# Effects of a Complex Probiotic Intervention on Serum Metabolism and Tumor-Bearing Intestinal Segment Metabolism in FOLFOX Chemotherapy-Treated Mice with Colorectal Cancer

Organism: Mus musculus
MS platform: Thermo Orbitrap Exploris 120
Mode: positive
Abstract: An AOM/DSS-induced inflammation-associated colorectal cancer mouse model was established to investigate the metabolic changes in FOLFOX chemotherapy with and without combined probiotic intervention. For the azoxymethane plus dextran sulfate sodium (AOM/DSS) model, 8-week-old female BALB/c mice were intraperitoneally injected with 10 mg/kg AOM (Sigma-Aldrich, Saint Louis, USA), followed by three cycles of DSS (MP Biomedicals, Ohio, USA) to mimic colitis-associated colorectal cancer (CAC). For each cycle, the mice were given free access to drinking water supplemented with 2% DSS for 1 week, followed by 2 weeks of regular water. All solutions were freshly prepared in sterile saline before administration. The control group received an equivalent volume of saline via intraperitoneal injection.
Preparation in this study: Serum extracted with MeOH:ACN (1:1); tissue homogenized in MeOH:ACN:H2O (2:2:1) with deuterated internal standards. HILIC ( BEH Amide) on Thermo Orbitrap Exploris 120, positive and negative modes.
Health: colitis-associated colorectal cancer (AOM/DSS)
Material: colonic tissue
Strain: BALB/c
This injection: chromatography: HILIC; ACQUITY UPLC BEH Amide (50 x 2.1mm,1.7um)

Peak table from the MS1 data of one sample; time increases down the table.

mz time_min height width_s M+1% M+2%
700.572 0.45 1.9e6 2 42 -
286.310 0.45 1.8e6 2 18 -
768.553 0.45 1.7e6 5 - -
149.074 0.45 1.6e6 4 - -
537.259 0.45 1.2e6 3 30 -
342.336 0.45 1.2e6 5 22 -
334.143 0.45 8.2e5 3 - -
317.093 0.45 7.7e5 2 - -
772.582 0.45 7.3e5 3 - -
770.565 0.45 6.7e5 3 - -
439.319 0.45 6.4e5 3 - -
482.360 0.45 6.2e5 5 - -
218.092 0.45 6.0e5 6 - -
336.168 0.45 5.1e5 3 - -
373.245 0.45 3.7e5 5 - -
125.059 0.45 3.5e5 3 - -
340.321 0.45 2.6e5 3 - -
366.336 0.45 2.5e5 4 - -
716.523 0.45 2.4e5 5 - -
299.200 0.45 2.2e5 7 - -
219.174 0.45 2.0e5 3 - -
284.206 0.46 2.7e6 4 - -
283.129 0.46 2.7e6 3 15 -
256.175 0.46 2.6e6 4 14 -
437.302 0.46 2.1e6 5 24 -
277.104 0.46 2.0e6 3 - -
363.082 0.46 1.7e6 3 15 -
279.097 0.46 1.3e6 3 - -
124.052 0.46 1.1e6 3 - -
168.123 0.46 9.4e5 4 - -
89.060 0.46 7.3e5 7 - -
533.335 0.46 6.5e5 3 - -
133.086 0.46 5.7e5 5 - -
189.052 0.46 5.0e5 3 - -
80.049 0.46 3.5e5 3 - -
125.062 0.46 3.2e5 3 - -
285.098 0.46 3.2e5 5 - -
147.055 0.46 2.0e5 3 - -
411.287 0.47 2.3e6 5 23 -
318.148 0.47 1.1e6 5 - -
321.131 0.47 1.0e6 3 - -
337.104 0.47 5.6e5 3 - -
102.055 0.47 5.5e5 4 - -
299.149 0.47 4.0e5 3 - -
305.157 0.47 3.8e5 3 - -
355.207 0.47 3.5e5 3 - -
278.117 0.47 3.0e5 3 - -
158.165 0.47 2.8e5 7 - -
111.091 0.47 2.1e5 13 - -
300.202 0.48 2.4e6 4 14 -
283.175 0.48 2.3e6 5 13 -
328.321 0.48 1.4e6 4 20 -
130.086 0.48 8.8e5 4 - -
131.118 0.48 7.2e5 4 - -
290.171 0.48 7.2e5 5 - -
349.208 0.48 6.6e5 4 - -
304.150 0.48 5.5e5 4 - -
238.165 0.48 5.2e5 3 - -
310.310 0.48 4.1e5 3 - -
156.102 0.48 3.5e5 3 - -
257.090 0.48 3.4e5 3 - -
286.140 0.48 3.2e5 3 - -
459.234 0.48 3.0e5 3 - -
206.138 0.48 2.9e5 3 - -
235.108 0.49 2.9e6 3 12 -
290.269 0.49 2.7e6 4 18 -
218.211 0.49 1.7e6 4 - -
235.129 0.49 1.6e6 4 10 -
370.259 0.49 1.5e6 7 23 22
214.155 0.49 8.5e5 3 - -
513.317 0.49 7.9e5 4 36 -
246.152 0.49 7.5e5 4 - -
280.165 0.49 7.0e5 3 - -
456.345 0.49 5.8e5 5 - -
234.982 0.49 5.6e5 5 - -
323.069 0.49 5.3e5 3 - -
375.214 0.49 5.0e5 5 - -
462.950 0.49 4.4e5 3 - -
391.188 0.49 3.9e5 5 - -
217.118 0.49 3.3e5 4 - -
113.071 0.49 2.8e5 5 - -
88.050 0.49 2.7e5 7 - -
170.071 0.49 2.0e5 6 - -
274.176 0.50 2.6e6 5 12 -
227.175 0.50 1.8e6 4 12 -
581.239 0.50 1.2e6 6 - -
110.071 0.50 1.1e6 9 - -
380.279 0.50 1.0e6 4 24 -
327.201 0.50 8.4e5 4 - -
129.066 0.50 8.1e5 6 - -
335.221 0.50 7.8e5 8 22 -
317.211 0.50 7.3e5 5 21 -
184.133 0.50 6.8e5 13 - -
250.956 0.50 6.1e5 5 - -
352.248 0.50 5.5e5 5 - -
122.081 0.50 4.9e5 15 - -
353.232 0.50 4.2e5 7 - -
364.187 0.50 4.1e5 5 - -
155.081 0.50 4.0e5 4 - -
178.971 0.50 4.0e5 5 - -
